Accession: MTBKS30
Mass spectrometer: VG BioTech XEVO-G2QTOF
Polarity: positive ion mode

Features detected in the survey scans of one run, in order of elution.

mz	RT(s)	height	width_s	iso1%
153.128	181	1.8e2	3	-
776.205	181	1.8e2	2	-
169.088	181	1.5e2	2	-
405.128	182	1.4e2	4	-
377.056	183	3.1e2	4	-
596.165	183	2.4e2	4	49
384.168	183	2.2e2	2	-
325.048	183	1.7e2	8	-
811.143	183	1.5e2	10	-
393.066	184	2.4e2	10	-
393.049	184	1.9e2	5	-
919.268	184	2.2e2	9	-
172.075	186	1.9e2	11	-
167.105	186	1.3e2	12	-
112.020	187	1.4e2	4	-
613.167	188	2.3e2	8	-
353.089	188	2.0e2	8	-
131.073	188	1.9e2	5	-
419.135	188	1.3e2	4	-
426.230	189	1.6e2	4	-
919.284	189	1.4e2	5	-
612.151	189	4.0e2	8	-
398.082	189	1.8e2	8	-
356.104	189	1.6e2	4	-
326.217	190	2.4e2	3	-
776.700	190	1.4e2	4	-
145.027	192	3.1e2	6	-
167.109	192	1.8e2	4	-
414.170	192	2.9e2	5	-
127.075	192	2.4e2	12	-
186.959	192	1.9e2	8	-
303.099	192	1.2e2	4	-
468.026	193	1.4e2	4	-
155.105	194	1.5e2	7	-
102.034	194	1.3e2	3	-
171.103	194	1.3e2	4	-
408.179	196	2.9e2	3	-
448.221	196	1.8e2	4	-
128.949	196	3.2e2	5	-
456.074	196	3.1e2	1	-
186.953	196	2.3e2	6	-
171.992	196	2.2e2	4	-
113.964	196	1.4e2	4	-
202.951	197	1.8e2	4	-
259.078	197	1.2e2	2	-
130.969	197	3.0e2	2	-
374.140	197	3.3e2	1	-
420.193	197	2.4e2	1	-
464.211	197	1.2e2	2	-
186.957	198	3.0e2	3	-
457.098	198	1.8e2	2	-
371.228	198	1.6e2	3	-
457.120	198	1.6e2	4	-
402.172	198	1.6e2	3	-
436.184	198	1.2e2	2	-
110.018	198	2.8e2	4	-
409.185	198	1.5e2	2	-
98.984	198	1.3e2	3	-
325.134	198	1.2e2	2	-
171.995	198	1.8e2	3	-
147.042	198	1.3e2	3	-
153.130	198	1.9e2	2	-
757.215	199	3.3e2	1	-
171.149	199	1.6e2	4	-
157.048	200	1.6e2	2	-
373.067	200	3.9e2	2	26
171.021	200	2.7e2	1	-
183.099	200	1.4e2	3	-
207.069	200	3.2e2	4	-
391.085	200	2.6e2	3	-
141.957	200	2.1e2	4	-
158.002	200	1.8e2	8	-
154.989	200	1.7e2	9	-
139.038	200	1.6e2	1	-
379.098	200	1.6e2	2	-
207.065	200	3.4e2	3	-
291.172	200	2.7e2	3	20
402.182	201	1.3e2	2	-
182.984	201	2.8e2	3	-
393.065	201	1.2e2	2	-
149.933	202	1.2e2	2	-
112.016	202	2.4e2	2	-
410.029	202	2.1e2	3	-
757.227	202	1.7e2	1	-
175.146	202	1.3e2	5	-
202.950	202	2.3e2	3	-
89.505	202	1.3e2	2	-
377.148	202	1.9e2	1	-
191.145	203	1.6e2	2	-
171.101	203	1.4e2	2	-
171.993	203	2.5e2	5	-
355.100	203	2.1e2	2	-
197.116	203	1.7e2	1	-
169.977	203	3.2e2	4	-
112.017	203	2.1e2	4	-
167.107	203	1.9e2	5	-
164.042	203	1.8e2	1	-
165.092	203	1.7e2	4	-
173.135	203	1.2e2	3	-
227.166	203	1.6e2	1	-
111.985	203	1.2e2	1	-
128.950	203	3.4e2	5	-
127.076	203	2.5e2	3	-
113.963	204	1.6e2	4	-
167.141	204	1.4e2	3	-
182.990	204	1.3e2	4	-
151.113	204	1.8e2	3	-
139.988	204	1.2e2	5	-
110.019	205	3.7e2	5	-
127.072	205	2.3e2	4	-
184.987	205	1.6e2	4	-
165.053	205	1.2e2	4	-
199.989	206	1.6e2	2	-
147.044	206	1.5e2	3	-
153.125	206	1.4e2	4	-
169.083	206	1.3e2	1	-
240.151	206	2.1e2	2	-
395.081	206	2.1e2	2	-
341.146	206	1.7e2	1	-
96.959	206	1.3e2	3	-
240.162	207	2.6e2	4	-
102.034	207	2.0e2	4	-
395.076	207	2.0e2	1	-
159.963	207	1.3e2	5	-
163.113	207	1.2e2	1	-
171.994	207	2.7e2	2	-
149.093	207	1.4e2	4	-
182.959	207	1.2e2	5	-
425.164	207	3.1e2	4	-
430.231	207	1.6e2	3	-
189.129	207	3.3e2	1	-
425.147	207	1.8e2	2	-
165.091	208	1.6e2	2	-
186.958	208	2.9e2	9	-
430.221	208	2.2e2	2	-
154.991	208	2.1e2	2	-
451.161	208	1.3e2	3	-
149.098	208	2.6e2	1	-
432.265	208	1.9e2	3	-
113.059	208	1.2e2	3	-
161.134	209	1.4e2	1	-
127.075	209	1.8e2	2	-
949.251	209	1.6e2	4	-
113.964	209	1.5e2	2	-
421.153	209	1.2e2	3	-
182.983	210	2.4e2	9	-
128.951	210	3.4e2	4	-
110.021	210	3.3e2	3	-
112.016	210	2.0e2	1	-
225.148	210	1.4e2	5	-
141.958	210	1.5e2	3	-
112.022	211	1.4e2	2	-
195.067	211	1.2e2	2	-
215.074	211	2.5e2	4	-
159.962	211	1.3e2	2	-
137.094	211	1.2e2	3	-
165.090	212	1.6e2	5	-
147.045	212	1.5e2	4	-
183.103	213	1.8e2	3	-
337.090	213	3.1e2	3	-
169.979	213	2.8e2	9	-
919.259	213	1.2e2	6	-
130.964	214	3.6e2	4	-
202.951	215	1.9e2	9	-
153.054	216	3.8e2	4	-
492.215	216	2.1e2	3	-
169.085	216	1.6e2	5	-
469.131	216	1.3e2	3	-
486.113	216	1.8e2	3	-
156.966	216	1.3e2	5	-
141.054	216	1.5e2	2	-
295.103	217	1.6e2	4	-
319.038	217	3.3e2	2	-
177.049	217	1.2e2	2	-
190.956	217	1.4e2	2	-
158.004	218	1.9e2	3	-
141.955	218	1.2e2	2	-
186.955	218	3.2e2	7	-
224.164	218	2.5e2	3	-
177.058	218	2.0e2	1	-
144.081	218	1.5e2	2	-
127.078	218	1.5e2	1	-
112.015	218	2.3e2	1	-
511.107	218	1.5e2	3	-
348.051	218	1.5e2	2	-
177.110	218	2.9e2	2	-
356.188	218	2.5e2	3	-
319.048	218	1.8e2	1	-
169.972	218	1.7e2	2	-
348.057	218	1.5e2	2	-
128.946	218	1.2e2	2	-
843.238	218	1.2e2	1	-
155.107	218	1.2e2	2	-
182.987	219	2.7e2	2	-
177.113	219	2.7e2	4	-
89.505	219	1.3e2	1	-
209.574	219	1.2e2	2	-
117.090	219	2.7e2	2	-
843.276	219	1.2e2	2	-
159.043	219	3.9e2	2	-
443.301	219	2.5e2	1	-
343.082	219	1.9e2	1	-
171.992	220	2.9e2	9	-
343.076	220	1.3e2	1	-
186.962	220	1.6e2	2	-
110.017	220	1.6e2	1	-
128.947	221	2.0e2	2	-
89.505	221	1.4e2	2	-
172.099	221	2.4e2	1	-
177.052	221	2.7e2	1	-
96.960	221	1.3e2	2	-
184.985	222	1.8e2	3	-
144.082	222	1.6e2	2	-
156.964	222	1.3e2	3	-
186.953	222	3.5e2	2	-
172.094	222	3.3e2	3	-
112.016	222	2.0e2	1	-
102.032	222	1.3e2	1	-
186.958	222	2.9e2	2	-
202.951	222	2.2e2	1	-
144.086	222	1.2e2	2	-
457.128	222	1.2e2	2	-
455.129	223	3.1e2	1	-
141.956	223	1.6e2	5	-
169.087	223	1.4e2	1	-
182.983	223	2.6e2	1	-
128.106	223	1.5e2	3	-
209.152	223	2.9e2	2	-
934.285	224	3.7e2	1	-
139.986	224	1.4e2	2	-
202.951	224	1.9e2	4	-
293.101	224	1.4e2	2	-
154.988	224	2.0e2	1	-
89.507	224	1.3e2	1	-
186.956	224	3.0e2	4	-
141.092	224	1.4e2	4	-
455.121	224	1.4e2	1	-
156.963	224	1.3e2	3	-
935.261	224	3.0e2	3	-
199.989	224	1.8e2	8	-
111.080	224	1.2e2	2	-
188.956	224	1.2e2	4	-
641.160	225	1.7e2	1	-
144.083	225	1.2e2	3	-
184.987	225	1.3e2	4	-
434.160	226	2.6e2	4	-
438.239	226	2.0e2	3	-
163.060	227	1.9e2	3	-
97.028	227	1.8e2	3	-
295.091	227	1.4e2	5	-
295.097	227	3.0e2	3	-
145.048	227	2.3e2	2	-
127.038	227	2.3e2	4	-
441.248	227	1.4e2	4	-
179.109	227	1.2e2	3	-
413.229	228	3.5e2	3	-
186.959	228	2.6e2	5	-
171.145	228	1.6e2	3	-
171.991	229	3.0e2	2	-
153.128	229	1.8e2	2	-
197.114	229	1.7e2	4	-
199.985	229	1.6e2	2	-
934.260	229	3.4e2	1	-
167.106	229	1.8e2	1	-
964.295	229	1.2e2	1	-
197.119	229	1.9e2	1	-
965.281	229	1.6e2	2	-
125.096	229	1.3e2	1	-
110.019	229	3.9e2	4	-
169.977	230	3.5e2	8	-
182.979	230	2.0e2	1	-
112.014	230	1.7e2	1	-
113.964	230	1.8e2	2	-
963.255	230	2.8e2	2	-
567.190	230	1.7e2	2	-
127.073	230	1.3e2	1	-
182.986	231	2.4e2	2	-
158.001	231	2.2e2	4	-
964.305	231	1.7e2	2	-
167.105	231	1.5e2	2	-
163.044	231	2.2e2	2	-
224.168	231	1.8e2	1	-
102.032	231	1.5e2	3	-
964.260	231	2.4e2	2	-
141.089	231	1.8e2	2	-
169.982	231	1.8e2	1	-
89.506	231	1.4e2	2	-
202.947	231	1.2e2	2	-
184.986	231	1.6e2	0	-
113.961	231	1.5e2	1	-
149.931	231	1.3e2	6	-
145.048	231	1.6e2	1	-
127.076	231	1.2e2	1	-
141.957	232	1.7e2	2	-
111.984	232	1.5e2	2	-
503.205	232	1.3e2	2	-
128.950	232	3.4e2	2	-
130.963	232	2.7e2	6	-
233.122	232	1.8e2	1	-
156.967	232	1.3e2	1	-
648.214	232	2.6e2	3	-
153.126	232	2.2e2	6	-
482.255	232	1.6e2	2	-
648.228	232	2.2e2	2	-
648.200	232	1.9e2	2	-
224.163	232	1.9e2	3	-
135.118	232	1.9e2	3	-
123.078	233	1.5e2	5	-
482.271	233	1.3e2	2	-
664.080	234	2.8e2	6	-
503.188	234	2.0e2	8	-
433.140	234	2.0e2	4	-
518.020	234	1.8e2	4	-
182.987	234	1.8e2	8	-
614.150	235	2.7e2	5	-
630.146	235	2.1e2	6	-
412.219	235	1.3e2	4	-
129.053	237	1.4e2	6	-
85.027	237	1.3e2	4	-
345.570	237	1.9e2	6	-
207.082	238	1.5e2	2	-
182.982	238	1.8e2	9	-
113.961	238	1.8e2	2	-
183.107	238	1.4e2	4	-
252.092	239	2.5e2	2	-
154.996	239	1.8e2	1	-
149.933	240	1.3e2	2	-
156.965	240	1.2e2	2	-
224.168	240	1.6e2	1	-
183.102	240	1.6e2	2	-
153.126	241	1.4e2	1	-
371.144	241	2.2e2	1	-
169.084	241	1.5e2	1	-
197.115	241	1.3e2	3	-
167.110	241	1.4e2	1	-
199.988	241	1.3e2	2	-
135.114	241	3.1e2	1	-
157.998	242	1.5e2	2	-
89.505	242	1.4e2	3	-
153.127	242	2.4e2	1	-
128.953	242	2.3e2	2	-
135.121	242	1.8e2	1	-
169.980	242	2.9e2	3	-
110.519	242	1.2e2	2	-
202.952	242	1.7e2	3	-
226.180	242	3.3e2	2	-
163.035	242	2.2e2	5	-
112.017	243	3.1e2	5	-
155.106	243	1.6e2	3	-
171.997	243	1.3e2	2	-
199.990	243	2.3e2	2	-
163.040	243	2.6e2	6	-
182.979	243	1.3e2	3	-
182.987	243	2.9e2	1	-
188.959	243	2.0e2	4	-
129.128	243	1.6e2	2	-
171.146	243	1.5e2	2	-
90.505	243	1.5e2	3	-
116.072	243	1.4e2	3	-
463.333	244	2.3e2	6	-
113.964	244	1.3e2	11	-
463.317	244	2.0e2	4	-
125.098	244	1.4e2	3	-
141.954	244	1.3e2	1	-
465.103	244	3.3e2	4	32
611.180	244	2.1e2	5	-
154.994	244	1.9e2	3	-
149.931	244	1.2e2	5	-
395.334	245	2.2e2	3	-
317.062	245	2.0e2	3	-
481.107	245	1.4e2	4	-
377.328	245	1.3e2	4	-
597.187	247	1.6e2	4	-
971.473	247	1.5e2	4	-
311.238	247	2.7e2	4	-
177.053	247	2.5e2	3	-
141.089	248	1.8e2	6	-
128.948	249	2.6e2	12	-
193.157	249	1.8e2	4	-
175.150	249	2.8e2	3	-
182.984	250	2.3e2	7	-
181.121	250	1.7e2	10	-
337.572	251	1.6e2	4	-
649.091	251	1.6e2	3	-
614.138	252	2.2e2	3	69
1242.244	253	2.6e2	3	80
177.057	253	2.5e2	5	-
459.296	253	1.7e2	6	-
113.962	253	1.3e2	5	-
462.132	255	1.9e2	4	-
169.971	255	1.7e2	3	-
141.085	255	1.6e2	6	-
182.979	255	1.5e2	5	-
167.108	255	1.4e2	5	-
112.021	255	1.3e2	5	-
163.037	256	2.1e2	3	-
608.296	256	2.8e2	1	-
441.294	256	1.3e2	7	-
949.258	256	2.5e2	2	-
441.305	256	2.1e2	2	-
